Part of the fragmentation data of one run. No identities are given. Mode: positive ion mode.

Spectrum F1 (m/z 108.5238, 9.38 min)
78.0063	21
86.0126	25
87.0114	100
88.0113	14
90.9542	19
93.0196	11
95.0171	16
96.0154	75
97.0233	7
97.9572	6
99.0157	5
103.9889	8
105.0213	7
106.9698	5
107.0171	9

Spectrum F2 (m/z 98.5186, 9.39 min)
77.0077	5
78.0067	10
79.0046	3
81.9444	4
87.0110	100
88.0089	2
88.0285	4
90.9548	12
96.0153	66
97.0154	14

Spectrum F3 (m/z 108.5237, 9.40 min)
76.9852	6
78.0083	10
82.0966	7
84.0088	2
86.0136	6
87.0123	100
88.9609	10
90.9535	12
95.0152	16
96.0167	96
99.9508	4
100.9539	5
104.9905	7
105.0216	13
106.0201	3
106.9706	5

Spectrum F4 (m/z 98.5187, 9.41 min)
75.0041	11
78.0035	11
79.9485	6
80.0038	9
84.0097	8
85.9915	9
86.0138	7
86.0279	10
87.0110	86
88.0115	11
89.0072	7
90.9540	17
96.0159	100
97.0154	14

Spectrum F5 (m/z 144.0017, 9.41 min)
79.0056	48
84.9664	79
88.9980	9
90.9606	13
96.9984	10
97.0161	24
97.9999	11
98.1018	8
99.0106	10
99.0274	9
99.1069	9
100.1209	9
102.0200	8
102.9734	21
103.0149	8
104.0143	10
107.0249	12
108.9675	9
113.9691	9
117.0217	11
118.0150	8
120.0297	37
120.9472	8
120.9850	12
121.9702	23
122.0249	100
123.9863	6
125.9627	6
131.9659	13
133.0597	10
136.9808	9

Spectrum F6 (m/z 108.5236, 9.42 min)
78.0060	13
80.9979	5
83.0047	7
84.0127	7
85.0089	5
86.0114	6
87.0125	100
88.0119	6
92.9048	6
94.0192	8
95.0099	7
96.0167	66
97.8956	3
98.0133	6
99.0073	6
99.9536	5
105.0049	7
105.0188	7
106.0210	7

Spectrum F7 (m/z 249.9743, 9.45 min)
84.9674	22
132.9935	11
152.9267	10
156.9796	17
159.9585	8
167.9201	25
168.8959	12
168.9265	46
169.9206	19
171.0142	12
174.9897	41
177.9257	9
177.9802	10
178.9054	11
179.0080	9
182.9347	16
184.9278	22
184.9718	53
185.9329	40
186.9450	32
187.9277	27
187.9596	10
191.8977	10
191.9414	12
200.9291	10
200.9476	13
203.9416	100
204.9499	27
205.9356	34
208.9476	26
209.9445	11
216.9537	16
225.9315	14
226.9549	37
228.9469	13
234.9495	35

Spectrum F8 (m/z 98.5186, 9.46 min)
75.0044	4
78.0088	6
83.0033	5
86.0111	10
86.9802	4
87.0114	100
87.9978	4
88.0120	8
88.0286	5
88.9580	4
90.9555	22
95.0182	3
95.9949	5
96.0159	57

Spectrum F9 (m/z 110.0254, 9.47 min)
78.0052	13
79.0260	3
86.0133	3
87.0111	100
88.0103	3
89.0069	2
90.9544	8
96.0161	91
97.0164	8
99.9539	6
105.0217	9
106.0226	10

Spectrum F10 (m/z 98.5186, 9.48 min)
77.9679	7
79.0257	7
81.0439	5
84.0111	12
85.9944	9
87.0103	100
87.0808	8
88.0114	6
89.9433	3
90.9548	45
95.0198	18
95.9804	6
96.0149	83
97.0163	12

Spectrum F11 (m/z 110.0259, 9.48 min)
78.0061	4
83.0032	3
86.0146	2
87.0107	100
88.0114	4
90.9539	8
95.0171	3
96.0160	69
97.0157	13
98.0133	4
99.9533	9
105.0202	10
106.0196	10
107.0168	3

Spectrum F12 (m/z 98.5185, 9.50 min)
74.9833	4
78.0067	21
80.9454	3
84.0126	14
86.0250	7
87.0112	63
90.9323	5
90.9559	29
95.0201	5
96.0151	100
96.9389	3
97.0153	24

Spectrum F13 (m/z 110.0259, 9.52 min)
78.0061	14
84.0093	2
86.0127	6
87.0113	100
88.0116	5
88.9584	2
89.0106	3
90.9536	11
93.0145	3
95.0189	3
96.0159	87
97.0172	9
98.0154	2
99.9548	11
105.0210	7
106.0205	5

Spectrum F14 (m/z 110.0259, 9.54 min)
75.0076	2
78.0060	9
83.0034	3
87.0111	91
88.0112	4
90.9538	6
95.0176	4
96.0159	100
97.0160	10
99.9545	10
105.0204	8
106.0208	5

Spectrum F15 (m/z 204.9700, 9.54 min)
84.9669	100
90.9533	10
100.9495	8
106.9970	11
107.9517	8
113.9671	5
120.9642	9
120.9831	29
124.0707	11
128.9578	11
142.9885	15
145.1103	13
151.9344	12
156.9853	22
165.9250	7
169.9359	10
170.9734	14
174.9887	37
177.9848	13
181.9514	5
183.9452	11
183.9631	12
184.9452	8
184.9695	19
194.9529	15
197.9396	11
198.0009	11
202.9812	5
202.9918	11

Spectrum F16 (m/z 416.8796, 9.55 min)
95.0588	12
137.0106	15
138.9960	19
245.8599	14
266.8538	13
275.8920	31
276.9035	22
281.8248	18
284.8514	15
286.9189	18
303.3706	13
303.8715	31
304.3228	16
305.8882	14
311.8409	49
317.8622	18
320.8755	34
321.8788	65
322.8676	20
327.8550	14
329.8485	44
333.3610	15
335.8606	100
336.8573	19
337.8832	16
338.8825	55
339.8780	18
347.8589	25
353.8707	22
365.8720	48
375.8547	28
393.8630	13
394.8834	13
400.3597	14
402.0486	16
413.8557	15

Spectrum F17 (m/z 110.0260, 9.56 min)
78.0064	10
86.0131	4
87.0110	100
88.0099	4
88.0296	3
90.9542	6
95.0191	4
96.0161	85
97.0158	8
99.9536	10
105.0205	10
106.0224	5

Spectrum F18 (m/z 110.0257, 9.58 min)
78.0059	12
79.0258	3
86.0153	3
87.0113	100
88.0305	3
90.9553	6
95.0183	3
96.0158	73
97.0172	9
99.9554	7
100.9505	2
105.0215	6
106.0209	2

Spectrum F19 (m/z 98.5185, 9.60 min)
74.9527	12
75.0075	17
78.0061	10
84.0104	14
86.0148	19
86.9956	13
87.0103	36
87.9971	12
88.0136	17
90.9535	73
96.0165	100
97.0010	10

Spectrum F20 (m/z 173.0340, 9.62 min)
78.9952	10
80.9975	32
84.0899	11
84.9424	8
84.9676	64
85.9630	8
89.9472	27
90.9526	8
97.0125	20
99.0099	59
104.0134	35
106.0280	11
107.9585	26
108.9176	11
108.9926	21
110.0162	10
112.9706	10
115.9814	9
117.9512	11
118.9817	11
119.0674	13
121.9711	9
122.0014	11
122.0246	100
125.9663	11
126.9594	9
126.9750	10
127.0027	21
131.0101	11
131.9754	11
132.0155	17
143.9758	9
148.9804	31
150.0223	31
150.9715	9
159.0418	12

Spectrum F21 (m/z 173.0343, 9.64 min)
79.0047	32
80.9999	11
83.0797	11
84.9671	82
88.0244	16
90.9549	10
91.9117	9
92.9129	10
97.0137	37
97.9777	28
99.0104	41
100.9473	9
102.9769	25
104.0118	22
106.9996	15
107.9555	9
108.9168	10
108.9604	9
108.9934	20
113.9695	13
115.9884	10
118.9926	29
121.0871	18
122.0232	100
123.0281	12
126.1345	14
126.9784	11
127.0026	22
131.9790	10
132.0086	33
141.9571	11
142.9901	14
144.9447	15
154.1238	9
156.9760	12
158.9649	10

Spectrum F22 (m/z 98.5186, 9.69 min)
78.9920	3
83.0058	6
83.9453	3
84.0113	14
87.0110	100
90.9556	23
94.9851	6
96.0150	77

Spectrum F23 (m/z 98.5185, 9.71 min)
75.0048	16
76.9400	8
78.0072	13
82.0709	11
83.0573	12
85.0141	14
86.9955	12
87.0114	89
90.9554	46
96.0158	100
97.0167	18

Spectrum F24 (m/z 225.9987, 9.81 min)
90.9504	10
97.9763	22
102.9686	8
105.9429	10
107.9590	8
113.9688	10
115.9856	8
116.9518	10
116.9787	12
117.9825	14
118.9483	36
119.9429	8
126.9734	13
127.9739	10
131.9790	21
135.9503	25
136.9590	38
138.9708	8
145.9339	14
148.0270	7
149.0992	7
154.9778	9
156.9786	8
158.9932	7
163.9420	12
166.9582	8
174.9883	77
175.0811	8
175.9895	12
181.9570	14
184.9722	100
186.9620	25
193.0024	8
194.9998	8
200.9535	8
202.9881	21

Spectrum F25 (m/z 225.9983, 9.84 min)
82.0771	13
84.9645	26
90.9534	17
91.9625	20
97.9783	17
100.9477	10
102.0978	8
116.9606	14
116.9766	25
117.9842	14
118.9479	40
119.9551	15
121.1057	9
122.9756	10
126.9723	17
128.9446	13
131.9815	18
134.9640	16
135.9534	13
136.9573	28
138.9682	21
141.9646	15
142.9385	11
142.9555	9
154.9475	8
158.9984	22
163.9457	13
168.9228	9
169.0229	8
174.9877	92
175.9883	13
176.9876	10
184.9734	100
201.9504	11
203.0045	16
203.9412	32

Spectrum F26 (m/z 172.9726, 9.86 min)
79.0019	9
84.9663	100
88.0202	6
88.9615	8
89.0001	9
89.9458	9
90.9069	10
90.9521	9
95.9775	7
97.0110	8
99.0048	8
102.9793	37
108.9941	12
120.9878	8
122.0238	40
123.9676	8
125.0137	5
125.9882	7
130.9735	7
132.0042	18
133.0190	7
133.9818	8
134.9937	6
138.9565	9
138.9903	6
149.9793	7
150.0179	13
155.0808	9
156.9346	7

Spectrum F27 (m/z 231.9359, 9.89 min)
84.9661	81
90.9517	23
97.0095	45
97.9756	31
108.9630	28
118.9449	24
119.9509	23
120.9829	33
133.9675	16
147.0068	37
147.0377	24
158.9319	31
166.9330	19
167.9488	44
168.9236	57
174.9875	35
176.9318	31
176.9740	28
186.9411	100
191.0251	31
195.9479	28
198.9380	59
202.9396	45
204.9491	80
206.0054	31
208.9389	40
209.9564	21
211.9031	19
213.9240	28
214.9152	59
216.9456	95
221.9935	24
226.9653	23
227.9715	21

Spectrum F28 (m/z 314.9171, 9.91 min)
84.9657	100
85.9632	7
102.9758	9
115.9865	7
120.9853	12
127.8887	7
145.0908	8
158.9341	14
182.9286	22
191.1849	6
192.9132	28
206.9401	7
210.9257	27
220.9065	16
221.9121	6
228.8913	7
235.0195	7
235.9055	9
244.9071	13
245.8962	14
246.9043	7
248.9071	11
253.8983	8
258.8920	8
261.9048	18
263.8611	7
263.9052	71
264.9138	18
266.9128	12
266.9512	8
268.9033	6
273.8984	15
283.8817	7
291.9118	8
294.9325	8
312.9292	8

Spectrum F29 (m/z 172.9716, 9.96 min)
78.9864	8
78.9977	9
79.0607	9
84.9660	100
88.9587	9
90.9065	13
90.9510	8
92.9563	8
97.0106	29
98.9973	19
102.9535	9
102.9770	10
106.0326	5
107.0020	18
108.9616	8
108.9945	22
115.9642	9
120.9808	16
122.0251	47
125.9661	11
125.9914	12
126.9916	17
130.9700	14
131.9802	7
133.9796	12
138.9679	9
138.9950	7
141.9624	13
148.9855	11
150.0198	23
156.9692	7

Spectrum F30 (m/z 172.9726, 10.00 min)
74.9578	7
76.9361	7
81.0016	7
84.9669	100
89.9436	11
98.1057	11
99.0072	7
102.9756	34
104.0150	45
107.9572	21
110.0045	6
110.9196	6
111.0325	9
122.0254	32
124.9756	11
125.9569	9
127.0028	29
131.9783	6
132.0097	7
133.9950	7
138.9631	9
145.0134	11
148.9833	20
151.0210	11
154.1313	7
156.9613	8
162.9794	8

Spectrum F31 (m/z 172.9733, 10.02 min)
78.9916	9
79.0086	14
79.0577	6
81.0008	7
84.9662	100
89.9479	11
90.9812	8
98.9982	20
100.9995	7
102.9751	21
103.9634	7
108.9231	6
109.9544	7
115.9726	8
125.9575	13
127.0043	9
131.9811	6
131.9957	7
132.0813	7
133.9837	8
136.9375	4
140.0289	8
142.9857	21
146.0356	4
149.0167	7
149.9869	8
150.0200	6
152.9460	6
156.9685	25
158.8607	4
158.9394	4

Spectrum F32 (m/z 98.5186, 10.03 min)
86.0253	4
86.8971	4
87.0114	74
88.0149	3
88.0329	6
89.0086	5
90.9546	15
93.0148	3
96.0158	100

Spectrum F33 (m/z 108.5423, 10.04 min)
78.0062	6
86.0135	19
87.0111	93
90.9544	11
93.0170	7
95.0168	19
96.0150	100
99.9548	4
103.9975	7
104.0257	6
105.0140	7
105.0232	10

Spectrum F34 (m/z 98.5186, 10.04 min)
75.0043	7
86.0002	11
86.9281	8
87.0109	71
88.0097	11
88.9646	5
90.9540	43
95.0186	6
96.0163	100
96.1045	4
97.0151	13

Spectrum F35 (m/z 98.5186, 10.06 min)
74.9466	7
82.0222	12
86.0150	6
87.0104	96
88.0110	12
88.0314	8
90.9524	16
94.9961	12
95.9919	9
96.0156	100
97.0162	20

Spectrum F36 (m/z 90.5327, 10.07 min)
74.9865	42
85.9247	20
85.9670	27
87.0091	100
88.0297	79

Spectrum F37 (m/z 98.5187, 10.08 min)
75.0041	6
77.0103	6
78.0050	13
81.0376	5
86.0168	6
87.0114	100
87.1093	7
88.0268	12
89.9574	5
90.9542	22
93.0349	8
96.0171	72
97.0136	7

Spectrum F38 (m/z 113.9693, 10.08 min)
86.0657	3
90.9536	100
92.9557	4
100.9489	19
101.0465	4
108.9653	11
109.9702	4
113.9684	6

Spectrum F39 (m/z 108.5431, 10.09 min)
78.0050	16
84.0105	9
87.0114	100
90.9545	19
94.9951	14
95.0192	14
96.0148	78
98.9548	7
99.9547	14
103.9837	11
104.0044	31
105.0172	13

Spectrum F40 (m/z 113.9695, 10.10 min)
74.9381	3
89.9601	4
90.9549	100
91.9515	5
96.0649	3
97.9750	6
99.0121	4
100.9497	35
104.9567	3
108.9439	3
108.9649	47
110.9851	4

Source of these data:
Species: Mus musculus
Acquired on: impact
This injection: material: ear tissue, lesion-adjacent edge or matched edge; treatment: Leishmania major infection; time: 8 weeks post-infection; extract: organic (dichloromethane:methanol 3:1)
Dataset: Leishmania major ear infection Apr 2017
